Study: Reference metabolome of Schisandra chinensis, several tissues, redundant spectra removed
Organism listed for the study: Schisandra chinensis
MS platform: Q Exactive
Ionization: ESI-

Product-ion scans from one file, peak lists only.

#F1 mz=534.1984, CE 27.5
503.168, 26
491.322, 5
459.178, 5
345.134, 6
327.124, 19
316.127, 6
315.124, 100
312.100, 7
311.093, 5
300.101, 25
279.114, 4
269.081, 4
255.067, 6
134.061, 5
132.046, 7
89.024, 5
71.014, 4
59.014, 9

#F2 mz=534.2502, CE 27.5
492.245, 11
491.245, 100
477.213, 3
447.254, 9
429.245, 3
423.520, 2
403.262, 4
369.221, 3
213.128, 3
197.097, 5
193.050, 4
137.060, 2
135.045, 5
134.038, 5
133.029, 2
69.027, 10
69.023, 6
61.988, 4

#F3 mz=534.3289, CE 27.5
433.235, 19
366.373, 5
255.233, 100
253.093, 19
197.895, 30
196.894, 62
183.018, 5
152.996, 82
78.959, 97
61.988, 41
59.896, 5

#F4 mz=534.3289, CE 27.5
534.322, 14
472.773, 9
362.054, 9
303.733, 8
255.233, 100
253.092, 18
152.996, 13
112.106, 8
78.959, 14
61.988, 33
59.014, 13

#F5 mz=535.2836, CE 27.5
535.276, 18
518.191, 10
517.186, 69
506.192, 12
505.187, 100
502.165, 11
490.167, 7
487.144, 5
475.142, 9
326.117, 5
193.049, 8
179.035, 19
175.040, 25
161.024, 12
160.017, 15
135.045, 43
134.038, 31
133.030, 22

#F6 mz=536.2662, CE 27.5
501.321, 12
454.305, 100
378.253, 43
377.249, 13
326.810, 5
299.013, 6
213.056, 6
164.892, 5
164.860, 6
140.075, 6
138.069, 7
99.051, 5
61.988, 10

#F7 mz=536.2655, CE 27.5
530.681, 9
500.892, 8
475.368, 9
419.328, 9
251.160, 10
248.186, 8
146.096, 9
69.021, 100

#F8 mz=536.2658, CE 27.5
536.264, 21
493.261, 90
489.099, 20
467.303, 18
454.172, 19
345.030, 18
69.024, 27
69.020, 100
61.988, 21

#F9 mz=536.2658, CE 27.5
484.204, 15
465.201, 15
327.736, 16
250.209, 17
179.071, 20
164.048, 15
151.041, 16
131.125, 12
108.118, 13
68.989, 31
68.985, 100
61.988, 13
59.014, 12

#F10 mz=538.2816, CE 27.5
502.326, 100
501.323, 39
495.273, 63
352.833, 20
120.083, 19
102.097, 16
71.104, 18
69.041, 60
69.037, 92

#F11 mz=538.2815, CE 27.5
495.274, 32
477.264, 25
458.186, 12
382.849, 12
366.754, 12
187.098, 14
69.016, 100
61.988, 19
59.014, 15

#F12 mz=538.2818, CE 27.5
503.265, 59
495.275, 77
397.790, 25
352.195, 22
209.118, 53
152.996, 30
115.098, 20
78.959, 33
61.988, 49
59.014, 100

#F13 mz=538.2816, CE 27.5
204.191, 10
198.741, 11
124.616, 11
99.335, 11
93.784, 9
92.380, 11
78.335, 14
76.367, 10
69.053, 100
57.664, 10
54.403, 11
51.200, 10

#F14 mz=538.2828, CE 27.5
502.327, 53
495.275, 100
456.318, 12
453.266, 16
67.055, 10
61.988, 35

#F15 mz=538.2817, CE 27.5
538.280, 100
492.244, 46
417.154, 25
381.001, 30
152.996, 24
111.053, 21
61.988, 79

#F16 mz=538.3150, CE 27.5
538.315, 44
453.339, 5
69.945, 3
61.988, 100

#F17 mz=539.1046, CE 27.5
449.109, 6
161.025, 7
135.045, 3
88.988, 100
75.009, 3
71.014, 3
60.993, 16
59.014, 3

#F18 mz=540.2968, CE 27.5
498.295, 5
497.292, 37
454.304, 10
453.301, 100
435.289, 9
343.191, 6
299.202, 13
138.068, 3
109.102, 2
99.045, 5

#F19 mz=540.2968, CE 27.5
497.288, 100
282.970, 21
101.234, 19
98.226, 43
95.353, 21
81.644, 20
63.974, 22

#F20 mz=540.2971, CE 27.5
498.293, 11
497.291, 100
453.299, 35
299.202, 16
190.987, 4
189.113, 5
162.887, 4
152.996, 7
139.985, 5
99.019, 4
78.959, 5
61.989, 4

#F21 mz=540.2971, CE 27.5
361.234, 95
249.061, 100
214.000, 75
200.933, 72
111.883, 75
75.047, 74

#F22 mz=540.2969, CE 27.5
496.284, 21
329.217, 20
328.728, 18
164.836, 100

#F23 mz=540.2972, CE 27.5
481.311, 4
480.310, 65
256.236, 5
255.233, 100
224.069, 8
157.046, 2
152.996, 5
134.157, 2
78.959, 19
61.988, 9
59.014, 10

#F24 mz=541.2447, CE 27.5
541.239, 68
512.237, 14
511.234, 100
497.249, 16
493.223, 87
449.233, 38
305.176, 16
199.061, 36
149.097, 22
140.012, 35
139.077, 62
113.025, 21
109.066, 28
99.045, 16
97.030, 23
83.050, 21
69.035, 17
61.988, 13

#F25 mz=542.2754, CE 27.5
525.539, 100
421.452, 81
410.045, 99
396.794, 73
386.907, 87
341.806, 78
286.805, 77
279.197, 74
84.986, 77
78.964, 89

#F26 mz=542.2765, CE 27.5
483.311, 9
191.125, 6
127.981, 6
69.095, 28
69.091, 11
66.895, 5
61.988, 100

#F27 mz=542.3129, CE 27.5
542.314, 20
341.920, 13
279.924, 11
278.350, 11
234.269, 12
233.197, 12
69.030, 100
69.026, 14

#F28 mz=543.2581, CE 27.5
543.257, 100
507.284, 9
249.148, 7
203.893, 6
149.046, 17
135.046, 9
131.035, 8
118.965, 7
113.024, 6
101.025, 19
89.025, 19
71.014, 17
61.988, 7
59.014, 21

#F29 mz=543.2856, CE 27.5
543.286, 100
485.328, 44
453.203, 11
421.511, 4
315.804, 4
236.978, 4
192.989, 11
152.996, 34
135.988, 4
78.959, 64
61.988, 9
57.034, 5
52.000, 4

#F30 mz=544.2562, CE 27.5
61.988, 100

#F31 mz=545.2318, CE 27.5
545.230, 18
521.122, 13
509.254, 18
435.443, 12
280.076, 10
158.115, 10
114.866, 10
69.018, 100

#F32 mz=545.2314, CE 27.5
545.228, 100
527.223, 12
425.470, 12
411.694, 10
346.309, 9
101.067, 11
97.030, 12
84.043, 8
72.993, 15
71.064, 15
64.903, 9
59.014, 20
57.034, 11

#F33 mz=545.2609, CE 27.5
545.265, 100
251.165, 72
214.063, 5
191.056, 11
137.097, 8
131.035, 11
125.024, 6
113.025, 7
111.082, 7
101.024, 14
89.025, 42
87.009, 9
85.030, 10
73.030, 6
71.050, 6
71.014, 28
61.988, 4
59.014, 31

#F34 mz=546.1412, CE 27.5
515.991, 13
505.881, 15
486.331, 59
485.325, 29
468.320, 40
467.316, 36
441.340, 17
177.937, 14
169.078, 13
69.088, 100
69.084, 36
61.988, 61
59.014, 47

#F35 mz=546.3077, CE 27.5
459.287, 10
444.252, 43
401.291, 6
401.248, 30
387.358, 7
203.058, 10
122.022, 12
92.956, 5
61.988, 100
59.958, 5
59.014, 16

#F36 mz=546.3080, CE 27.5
483.311, 10
348.248, 3
152.996, 7
78.959, 10
78.084, 3
69.031, 6
69.027, 27
61.988, 100

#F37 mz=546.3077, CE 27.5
61.988, 100
59.014, 7

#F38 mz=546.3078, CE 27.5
323.855, 7
314.804, 8
152.996, 15
78.959, 33
61.988, 100

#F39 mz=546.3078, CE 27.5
337.985, 3
277.216, 6
150.849, 3
104.929, 3
95.068, 3
61.988, 100
59.014, 3
58.968, 3

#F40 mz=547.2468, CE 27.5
547.242, 100
511.269, 9
397.876, 9
339.867, 10
311.223, 44
309.207, 11
293.212, 11
217.015, 14
62.960, 9
59.014, 20

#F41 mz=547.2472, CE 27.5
373.258, 70
368.985, 70
87.009, 100

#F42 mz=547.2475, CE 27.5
510.316, 11
334.328, 11
327.052, 21
284.854, 11
217.014, 40
191.055, 11
189.019, 23
100.002, 10
69.013, 100
61.988, 10

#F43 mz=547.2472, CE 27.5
547.246, 77
544.004, 44
436.214, 52
231.045, 43
163.040, 100
162.839, 47
121.030, 54
119.051, 93

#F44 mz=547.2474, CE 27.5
515.236, 48
509.254, 100
354.134, 39
288.941, 44
61.988, 52

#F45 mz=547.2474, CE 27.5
547.244, 72
69.068, 100
69.065, 13
61.988, 79

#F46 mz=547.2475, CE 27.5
540.806, 16
511.268, 100
370.693, 14
240.952, 18
66.975, 14
61.988, 66

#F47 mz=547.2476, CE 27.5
547.240, 70
511.269, 47
428.886, 15
402.290, 14
247.747, 14
177.063, 15
96.946, 13
69.103, 32
64.992, 13
61.988, 100
59.014, 55

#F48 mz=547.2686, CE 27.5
529.243, 13
512.270, 13
511.271, 100
311.222, 48
154.064, 12
68.999, 26
68.995, 74
66.919, 11
61.988, 29
59.014, 20

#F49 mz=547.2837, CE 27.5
72.914, 36
64.924, 31
61.988, 100
59.014, 62

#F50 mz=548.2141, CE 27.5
510.345, 18
470.983, 19
391.050, 20
355.982, 21
329.140, 29
284.032, 42
255.030, 68
227.034, 27
85.935, 17
79.920, 16
71.014, 18
69.086, 100
69.082, 27

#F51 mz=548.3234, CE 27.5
503.463, 3
496.551, 3
485.330, 5
322.698, 3
308.189, 4
162.839, 84
160.843, 4
149.818, 3
78.959, 5
61.988, 100

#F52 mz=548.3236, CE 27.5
510.666, 7
257.946, 7
68.992, 54
61.988, 100

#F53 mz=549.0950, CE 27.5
489.073, 5
451.125, 7
387.039, 2
359.009, 3
345.029, 2
327.020, 4
289.072, 19
245.082, 3
137.024, 13
125.024, 2
109.030, 3
96.970, 40
96.960, 100
79.958, 3
78.959, 30

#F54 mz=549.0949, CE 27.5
489.073, 5
451.125, 7
387.039, 2
359.010, 3
327.020, 3
289.072, 19
245.082, 3
203.072, 2
137.025, 9
109.029, 2
96.970, 37
96.960, 100
79.957, 2
78.959, 26
68.959, 5

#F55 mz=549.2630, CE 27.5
549.264, 3
348.970, 2
218.086, 2
162.839, 100
161.842, 3
160.842, 59
122.940, 2
103.108, 3
71.104, 2
50.003, 2

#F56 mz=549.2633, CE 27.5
547.362, 12
522.898, 11
457.258, 11
405.798, 11
304.377, 12
145.091, 12
112.154, 13
61.988, 100
59.014, 19

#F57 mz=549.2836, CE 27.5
540.575, 57
462.424, 59
370.451, 51
277.217, 86
164.178, 51
78.959, 50
73.088, 47
69.010, 72
61.988, 100
59.014, 66
56.057, 52

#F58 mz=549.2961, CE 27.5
96.960, 100
79.957, 3
78.959, 4
69.002, 2

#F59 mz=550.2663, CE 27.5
69.009, 5
61.988, 100

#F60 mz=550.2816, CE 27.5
502.824, 45
441.161, 45
267.223, 39
70.964, 100
61.988, 90
